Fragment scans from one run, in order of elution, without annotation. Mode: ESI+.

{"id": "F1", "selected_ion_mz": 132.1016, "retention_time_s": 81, "mz_values": [86.097, 113.959, 132.105], "intensity_values": [409, 71, 999]}

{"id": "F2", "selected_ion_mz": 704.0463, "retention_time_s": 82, "mz_values": [84.082, 281.043, 295.200, 433.898, 466.984, 549.945, 570.773, 619.991, 644.009, 645.003], "intensity_values": [173, 79, 114, 132, 84, 84, 114, 91, 999, 266]}

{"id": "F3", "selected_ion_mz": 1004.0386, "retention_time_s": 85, "mz_values": [83.020, 220.074, 349.988, 540.008, 568.798, 570.812, 622.156, 747.692, 944.003, 945.021], "intensity_values": [116, 123, 157, 107, 81, 121, 78, 83, 999, 178]}

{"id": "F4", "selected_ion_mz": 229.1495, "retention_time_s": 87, "mz_values": [95.091, 169.971, 180.086, 182.114, 183.105, 186.950, 186.981, 204.018, 206.975, 229.152], "intensity_values": [251, 219, 186, 175, 66, 186, 190, 273, 277, 999]}

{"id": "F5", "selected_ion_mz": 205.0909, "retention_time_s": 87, "mz_values": [146.060, 159.093, 160.103, 186.958, 187.011, 188.072, 189.078], "intensity_values": [132, 590, 342, 193, 375, 999, 270]}

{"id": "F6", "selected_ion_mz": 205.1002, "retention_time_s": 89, "mz_values": [145.933, 159.088, 169.077, 188.069, 189.076], "intensity_values": [61, 71, 49, 999, 193]}

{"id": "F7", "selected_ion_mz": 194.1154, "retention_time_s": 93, "mz_values": [117.091, 148.113, 169.973, 170.963, 171.960, 172.980, 176.102, 194.115], "intensity_values": [127, 134, 111, 215, 170, 222, 59, 999]}

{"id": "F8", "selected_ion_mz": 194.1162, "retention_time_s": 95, "mz_values": [119.003, 151.037, 154.943, 154.971, 165.022, 166.078, 175.028, 176.974, 188.971, 194.114], "intensity_values": [259, 187, 162, 170, 404, 55, 221, 255, 315, 999]}

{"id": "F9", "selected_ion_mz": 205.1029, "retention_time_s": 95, "mz_values": [146.067, 160.089, 188.070, 188.185, 192.217, 205.099], "intensity_values": [239, 179, 999, 85, 35, 756]}

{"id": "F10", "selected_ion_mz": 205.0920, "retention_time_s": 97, "mz_values": [132.087, 146.065, 159.097, 161.077, 165.067, 170.060, 181.949, 187.007, 188.071, 189.072], "intensity_values": [123, 112, 94, 74, 79, 79, 76, 102, 999, 109]}

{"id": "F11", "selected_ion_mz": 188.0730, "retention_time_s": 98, "mz_values": [106.038, 127.090, 151.911, 165.976, 170.059, 172.037, 177.976, 188.071], "intensity_values": [129, 115, 39, 183, 58, 93, 110, 999]}

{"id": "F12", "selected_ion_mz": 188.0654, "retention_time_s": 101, "mz_values": [143.997, 144.077, 146.060, 159.966, 181.948], "intensity_values": [999, 670, 807, 547, 547]}

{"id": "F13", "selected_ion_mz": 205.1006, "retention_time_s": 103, "mz_values": [99.042, 144.080, 146.060, 159.093, 163.938, 170.062, 188.071, 188.237, 189.072, 205.098], "intensity_values": [72, 65, 64, 209, 58, 59, 999, 64, 129, 300]}

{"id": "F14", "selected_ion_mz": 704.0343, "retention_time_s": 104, "mz_values": [84.083, 168.037, 355.805, 429.953, 479.806, 524.857, 571.038, 644.005, 645.007, 645.046], "intensity_values": [99, 70, 74, 57, 70, 106, 53, 999, 198, 50]}

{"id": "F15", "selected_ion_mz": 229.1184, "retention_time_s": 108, "mz_values": [95.087, 163.944, 183.114, 184.038, 186.920, 204.963, 205.016, 213.075], "intensity_values": [435, 564, 999, 481, 601, 388, 481, 490]}

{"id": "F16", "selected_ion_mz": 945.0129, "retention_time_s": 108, "mz_values": [153.057, 325.118, 480.495, 494.844, 582.879, 584.273, 621.973, 705.028, 742.226, 945.006], "intensity_values": [367, 309, 458, 322, 322, 361, 387, 374, 297, 999]}

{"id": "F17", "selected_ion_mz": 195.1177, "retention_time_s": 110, "mz_values": [89.060, 105.012, 152.934, 171.955, 195.120], "intensity_values": [246, 198, 283, 261, 999]}

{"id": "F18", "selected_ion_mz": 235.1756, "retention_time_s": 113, "mz_values": [86.094, 125.991, 165.123, 173.081, 177.086, 189.085, 217.104, 225.043, 229.998], "intensity_values": [928, 190, 666, 381, 297, 488, 999, 404, 999]}

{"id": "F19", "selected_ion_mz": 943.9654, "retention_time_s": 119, "mz_values": [125.037, 143.054, 356.901, 425.152, 518.020, 526.998, 532.667, 758.146, 876.143, 922.007], "intensity_values": [734, 999, 780, 734, 702, 858, 921, 702, 749, 686]}

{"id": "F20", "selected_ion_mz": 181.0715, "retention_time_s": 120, "mz_values": [113.959, 115.966, 124.047, 157.968, 159.971, 165.110, 178.884, 181.074], "intensity_values": [239, 205, 232, 299, 161, 182, 61, 999]}

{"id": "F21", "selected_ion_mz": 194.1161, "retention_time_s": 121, "mz_values": [120.083, 133.088, 135.046, 194.115], "intensity_values": [171, 282, 201, 999]}

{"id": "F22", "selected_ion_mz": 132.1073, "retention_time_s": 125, "mz_values": [113.965], "intensity_values": [999]}

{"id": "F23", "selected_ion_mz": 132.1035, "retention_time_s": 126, "mz_values": [86.096, 132.101], "intensity_values": [600, 999]}

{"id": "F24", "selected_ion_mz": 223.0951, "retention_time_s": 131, "mz_values": [119.082, 128.984, 141.050, 171.113, 195.008, 223.097], "intensity_values": [129, 223, 230, 43, 119, 999]}

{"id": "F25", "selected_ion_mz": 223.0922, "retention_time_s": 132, "mz_values": [135.044, 159.971, 167.066, 170.008, 177.125, 182.982, 186.077, 198.957, 206.983, 216.965], "intensity_values": [709, 767, 811, 956, 884, 985, 579, 999, 999, 855]}

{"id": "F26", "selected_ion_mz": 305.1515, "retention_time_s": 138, "mz_values": [137.056, 148.110, 178.054, 237.040, 254.888, 263.996], "intensity_values": [775, 917, 999, 979, 897, 734]}

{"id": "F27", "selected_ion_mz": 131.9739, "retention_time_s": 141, "mz_values": [86.095], "intensity_values": [999]}

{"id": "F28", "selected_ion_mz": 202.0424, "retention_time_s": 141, "mz_values": [95.082, 147.082, 156.101, 184.113, 202.045], "intensity_values": [88, 36, 120, 180, 999]}

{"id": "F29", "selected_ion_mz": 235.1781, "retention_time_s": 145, "mz_values": [86.097, 125.032, 163.002, 201.074, 212.965, 229.994, 231.928, 235.182], "intensity_values": [211, 44, 46, 42, 70, 40, 33, 999]}

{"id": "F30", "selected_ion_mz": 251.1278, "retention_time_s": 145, "mz_values": [133.971, 179.085, 183.044, 234.085], "intensity_values": [599, 999, 200, 784]}

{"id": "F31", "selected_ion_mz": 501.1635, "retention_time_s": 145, "mz_values": [248.899, 255.133, 318.019, 349.225, 360.155, 366.116, 395.072, 401.185, 415.078, 501.161], "intensity_values": [202, 205, 154, 196, 142, 145, 148, 157, 124, 999]}

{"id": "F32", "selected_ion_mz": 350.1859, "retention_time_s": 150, "mz_values": [127.148, 219.165, 229.029, 233.080, 288.073, 298.148, 325.933, 331.191], "intensity_values": [694, 971, 999, 541, 597, 500, 680, 458]}

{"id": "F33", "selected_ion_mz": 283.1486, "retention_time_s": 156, "mz_values": [87.041, 129.091, 185.081, 201.012, 227.041, 240.050, 265.112, 265.148, 276.967, 283.150], "intensity_values": [182, 186, 168, 249, 186, 161, 140, 193, 182, 999]}

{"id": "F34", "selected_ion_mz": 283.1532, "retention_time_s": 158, "mz_values": [101.051, 123.116, 173.083, 185.081, 210.131, 256.161, 265.142, 267.191, 270.188, 283.150], "intensity_values": [133, 75, 137, 122, 64, 133, 304, 122, 60, 999]}

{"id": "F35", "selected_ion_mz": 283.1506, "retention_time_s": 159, "mz_values": [95.089, 111.082, 177.016, 188.032, 243.229, 247.001, 247.034, 265.255, 267.145, 283.152], "intensity_values": [299, 296, 180, 240, 109, 247, 228, 120, 180, 999]}

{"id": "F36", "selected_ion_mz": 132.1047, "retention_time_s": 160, "mz_values": [86.097, 132.103], "intensity_values": [289, 999]}

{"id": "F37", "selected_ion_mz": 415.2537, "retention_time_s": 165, "mz_values": [89.060, 132.103, 134.087, 177.104, 317.046, 329.154, 353.230, 371.232, 413.265, 415.258], "intensity_values": [236, 185, 192, 260, 164, 178, 178, 178, 308, 999]}

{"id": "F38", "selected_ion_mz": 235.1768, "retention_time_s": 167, "mz_values": [86.097, 99.076, 130.999, 175.948, 179.134, 181.118, 200.098, 217.110, 229.988, 235.179], "intensity_values": [397, 152, 152, 155, 99, 149, 121, 186, 115, 999]}

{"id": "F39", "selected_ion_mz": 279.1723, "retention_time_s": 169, "mz_values": [120.086, 149.020, 173.059, 198.186, 217.060, 235.134, 245.231, 250.110, 251.079, 279.173], "intensity_values": [149, 291, 162, 179, 137, 139, 157, 171, 134, 999]}

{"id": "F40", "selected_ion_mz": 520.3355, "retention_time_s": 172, "mz_values": [177.114, 227.067, 249.013, 315.871, 353.220, 456.956, 500.291, 503.311, 504.312, 520.338], "intensity_values": [196, 176, 189, 235, 176, 222, 176, 594, 199, 999]}

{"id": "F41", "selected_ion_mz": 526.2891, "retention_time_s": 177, "mz_values": [181.047, 191.069, 203.074, 209.076, 241.872, 288.942, 313.081, 396.095, 483.298, 526.296], "intensity_values": [999, 396, 515, 444, 595, 444, 492, 436, 515, 706]}

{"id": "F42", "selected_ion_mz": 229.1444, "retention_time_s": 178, "mz_values": [119.053, 123.085, 153.050, 158.035, 165.034, 183.108, 184.033, 195.135, 204.969, 208.011], "intensity_values": [632, 988, 586, 551, 999, 597, 620, 838, 586, 678]}

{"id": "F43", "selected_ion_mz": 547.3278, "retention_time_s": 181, "mz_values": [133.085, 175.092, 177.113, 195.126, 221.153, 222.145, 232.946, 239.147, 545.212, 547.327], "intensity_values": [585, 208, 444, 202, 162, 202, 233, 230, 343, 999]}

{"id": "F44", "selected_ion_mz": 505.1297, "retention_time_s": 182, "mz_values": [183.049, 191.145, 226.010, 254.116, 329.138, 389.194, 397.125, 403.058, 406.009, 505.134], "intensity_values": [94, 99, 92, 89, 96, 91, 87, 97, 97, 999]}

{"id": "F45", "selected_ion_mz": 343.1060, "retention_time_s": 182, "mz_values": [123.117, 181.049, 182.049, 183.212, 187.148, 190.966, 325.155, 333.234, 341.201, 343.102], "intensity_values": [97, 999, 57, 72, 84, 57, 53, 74, 120, 157]}

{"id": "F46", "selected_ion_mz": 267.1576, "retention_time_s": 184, "mz_values": [81.073, 95.082, 99.044, 159.118, 163.073, 231.146, 237.028, 249.112, 250.190, 267.155], "intensity_values": [31, 34, 37, 31, 34, 28, 29, 346, 32, 999]}

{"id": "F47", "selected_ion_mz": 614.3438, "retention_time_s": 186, "mz_values": [189.088, 208.065, 297.122, 303.149, 311.177, 326.059, 443.251, 482.215, 492.915, 614.344], "intensity_values": [371, 268, 320, 554, 274, 228, 234, 274, 302, 999]}

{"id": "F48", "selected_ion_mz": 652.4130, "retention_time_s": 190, "mz_values": [131.070, 133.083, 134.054, 137.098, 157.082, 393.187, 423.208, 635.388, 636.392, 652.418], "intensity_values": [103, 153, 106, 110, 97, 108, 119, 202, 115, 999]}

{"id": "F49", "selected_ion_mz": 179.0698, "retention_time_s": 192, "mz_values": [130.018, 139.061, 147.039, 150.015, 161.057, 162.066, 179.067], "intensity_values": [168, 221, 124, 94, 139, 165, 999]}

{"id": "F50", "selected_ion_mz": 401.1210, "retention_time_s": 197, "mz_values": [115.962, 229.093, 231.064, 287.041, 330.120, 331.162, 349.202, 393.220, 399.119, 401.118], "intensity_values": [164, 195, 164, 146, 223, 141, 156, 156, 177, 999]}

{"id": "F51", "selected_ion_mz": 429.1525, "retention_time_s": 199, "mz_values": [225.066, 232.065, 287.042, 287.149, 289.019, 344.081, 395.151, 413.140, 427.217, 429.157], "intensity_values": [130, 385, 177, 140, 215, 201, 177, 119, 256, 999]}

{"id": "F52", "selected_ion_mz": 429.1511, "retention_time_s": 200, "mz_values": [153.054, 193.037, 257.106, 281.210, 298.129, 353.039, 363.020, 371.193, 427.280, 429.148], "intensity_values": [132, 106, 148, 106, 101, 163, 141, 186, 203, 999]}

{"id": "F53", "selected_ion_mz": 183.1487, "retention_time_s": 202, "mz_values": [113.962, 124.050, 131.973, 141.956, 156.134, 157.140, 159.969, 165.096, 177.978, 183.147], "intensity_values": [159, 127, 135, 262, 451, 171, 347, 201, 216, 999]}

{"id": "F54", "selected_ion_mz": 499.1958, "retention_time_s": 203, "mz_values": [95.090, 178.062, 181.052, 210.038, 224.132, 241.107, 265.109, 337.145, 473.370, 499.197], "intensity_values": [103, 119, 90, 93, 119, 105, 93, 115, 93, 999]}

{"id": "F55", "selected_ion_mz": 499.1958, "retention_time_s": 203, "mz_values": [129.051, 179.008, 291.128, 347.071, 359.257, 360.092, 397.866, 435.272, 443.202, 499.195], "intensity_values": [100, 133, 161, 145, 152, 93, 98, 93, 140, 999]}

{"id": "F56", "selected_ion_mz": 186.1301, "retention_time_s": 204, "mz_values": [105.034, 127.086, 128.094, 145.101, 163.115, 164.116, 165.109, 181.124, 181.951, 186.131], "intensity_values": [206, 114, 106, 144, 999, 185, 147, 168, 157, 790]}

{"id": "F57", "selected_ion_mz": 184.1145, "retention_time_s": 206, "mz_values": [107.086, 126.063, 141.101, 143.993, 160.980, 161.097, 162.101, 163.114, 179.112, 184.115], "intensity_values": [57, 68, 55, 79, 57, 321, 149, 172, 250, 999]}

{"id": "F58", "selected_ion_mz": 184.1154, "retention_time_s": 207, "mz_values": [93.034, 97.975, 127.015, 159.971, 161.101, 163.121, 177.979, 179.109, 181.123, 184.115], "intensity_values": [78, 139, 72, 270, 343, 84, 74, 107, 68, 999]}

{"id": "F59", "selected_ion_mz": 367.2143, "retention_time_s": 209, "mz_values": [109.064, 127.026, 138.032, 193.087, 195.094, 253.143, 308.770, 319.197, 331.151, 367.212], "intensity_values": [112, 110, 143, 130, 156, 149, 125, 116, 127, 999]}

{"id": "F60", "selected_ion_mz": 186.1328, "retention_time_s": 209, "mz_values": [75.027, 116.988, 127.095, 162.102, 163.115, 164.118, 180.016, 181.125, 182.121, 186.133], "intensity_values": [87, 94, 194, 212, 999, 104, 85, 177, 121, 805]}

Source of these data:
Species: Homo sapiens
Mass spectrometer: maXis
Preparation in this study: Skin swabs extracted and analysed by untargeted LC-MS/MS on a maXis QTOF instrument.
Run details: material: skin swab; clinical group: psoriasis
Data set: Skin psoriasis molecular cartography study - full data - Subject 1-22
